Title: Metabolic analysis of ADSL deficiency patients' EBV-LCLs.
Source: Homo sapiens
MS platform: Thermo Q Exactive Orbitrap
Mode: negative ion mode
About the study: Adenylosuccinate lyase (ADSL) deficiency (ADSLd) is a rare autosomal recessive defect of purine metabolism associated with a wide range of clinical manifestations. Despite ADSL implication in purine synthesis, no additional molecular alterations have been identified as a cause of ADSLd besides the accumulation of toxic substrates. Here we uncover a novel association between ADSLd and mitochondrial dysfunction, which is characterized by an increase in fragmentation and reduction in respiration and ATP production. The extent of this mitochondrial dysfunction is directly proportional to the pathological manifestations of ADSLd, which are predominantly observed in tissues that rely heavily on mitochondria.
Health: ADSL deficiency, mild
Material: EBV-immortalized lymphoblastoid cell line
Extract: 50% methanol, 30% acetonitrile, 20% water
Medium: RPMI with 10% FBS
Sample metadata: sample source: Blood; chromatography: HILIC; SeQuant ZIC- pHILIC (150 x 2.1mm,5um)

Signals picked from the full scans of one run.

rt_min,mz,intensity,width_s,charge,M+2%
3.42,94.993,5.5e4,19,-,-
3.44,71.014,1.1e5,121,-,-
3.47,73.030,5.3e5,11,-,-
3.49,112.052,6.0e5,12,-,-
3.49,105.936,5.1e5,125,-,-
3.49,103.999,4.4e5,64,-,-
3.49,92.026,7.5e4,56,-,-
3.49,163.076,5.3e4,25,-,-
3.49,94.977,5.0e4,11,-,-
3.49,188.982,4.9e4,11,-,-
3.51,87.009,3.8e5,14,-,-
3.53,170.102,8.5e4,26,-,-
3.53,237.177,4.8e4,7,-,-
3.55,444.200,1.3e5,30,-,-
3.55,290.030,7.5e4,7,-,-
3.55,99.082,5.3e4,11,-,-
3.55,298.047,5.3e4,28,-,-
3.57,125.900,2.5e5,12,-,-
3.57,89.033,1.8e5,14,-,-
3.57,89.002,8.3e4,20,-,-
3.57,308.110,5.8e4,10,-,-
3.59,87.009,3.5e5,169,-,-
3.59,235.954,3.5e5,28,-,-
3.59,313.931,1.1e5,28,-,-
3.59,101.981,8.9e4,15,-,-
3.63,123.902,6.2e5,14,-,-
3.63,148.062,2.3e5,16,-,-
3.63,125.900,2.2e5,8,-,-
3.63,249.049,1.2e5,13,-,-
3.63,120.067,1.1e5,26,-,-
3.63,204.064,6.1e4,13,-,-
3.63,267.084,5.4e4,11,-,-
3.63,249.782,5.2e4,14,-,-
3.65,102.056,5.3e5,18,-,-
3.65,219.167,8.6e4,13,-,-
3.65,211.057,7.2e4,13,-,-
3.67,338.037,6.9e4,14,-,-
3.67,183.139,5.2e4,25,-,-
3.70,243.062,3.0e5,13,-,-
3.70,147.045,7.9e4,16,-,-
3.70,219.190,5.6e4,6,-,-
3.70,267.233,4.8e4,24,-,-
3.72,283.078,9.9e4,16,-,-
3.72,322.989,8.8e4,10,-,-
3.74,126.905,1.5e5,306,-,-
3.74,324.987,6.3e4,10,-,-
3.74,251.148,6.2e4,14,-,-
3.76,128.028,1.4e5,9,-,-
3.76,135.067,1.2e5,11,-,-
3.76,315.097,6.5e4,10,-,-
3.76,300.120,5.1e4,10,-,-
3.78,237.092,4.9e5,30,1,5
3.78,129.056,4.4e5,16,-,-
3.78,372.106,2.9e5,11,-,-
3.78,171.031,6.9e4,23,-,-
3.80,128.029,3.8e5,28,-,-
3.80,361.947,1.0e5,39,-,-
3.82,125.900,2.3e5,6,-,-
3.82,215.838,6.9e4,20,-,-
3.84,129.032,2.9e5,9,-,-
3.84,128.048,2.5e5,9,-,-
3.84,165.991,5.1e4,24,-,-
3.84,173.118,4.8e4,40,-,-
3.86,128.021,4.2e5,8,-,-
3.86,128.055,8.1e4,4,-,-
3.86,219.144,6.0e4,9,-,-
3.88,128.031,5.9e5,23,-,-
3.88,128.027,2.3e5,6,-,-
3.88,191.031,1.0e5,9,-,-
3.88,428.989,7.8e4,28,-,-
3.88,452.067,7.0e4,20,-,-
3.88,148.041,5.1e4,11,-,-
3.91,190.010,5.7e5,34,1,-
3.91,115.040,5.2e5,25,-,-
3.91,102.056,4.7e5,5,-,-
3.91,125.900,2.2e5,20,-,-
3.93,85.030,4.8e5,41,-,-
3.93,129.032,4.2e5,19,-,-
3.93,135.031,1.6e5,13,-,-
3.93,232.925,1.5e5,6,-,-
3.93,149.046,5.2e4,20,-,-
3.95,115.004,2.9e5,71,-,-
3.95,223.798,7.1e4,18,-,-
3.95,304.005,5.3e4,22,-,-
3.95,183.993,5.2e4,20,-,-
3.97,73.030,4.9e5,18,-,-
3.97,140.986,1.5e5,29,-,-
3.97,363.017,1.1e5,27,-,-
3.97,430.085,1.0e5,19,-,-
3.97,120.046,7.2e4,10,-,-
3.99,301.042,2.8e5,25,-,-
3.99,176.056,1.3e5,30,-,-
3.99,224.023,1.1e5,18,-,-
3.99,128.010,7.6e4,17,-,-
3.99,308.099,7.1e4,15,-,-
3.99,128.059,5.8e4,6,-,-
3.99,112.999,5.1e4,61,-,-
3.99,401.939,5.1e4,22,-,-
3.99,159.077,4.8e4,9,-,-
4.01,128.050,4.6e5,13,-,-
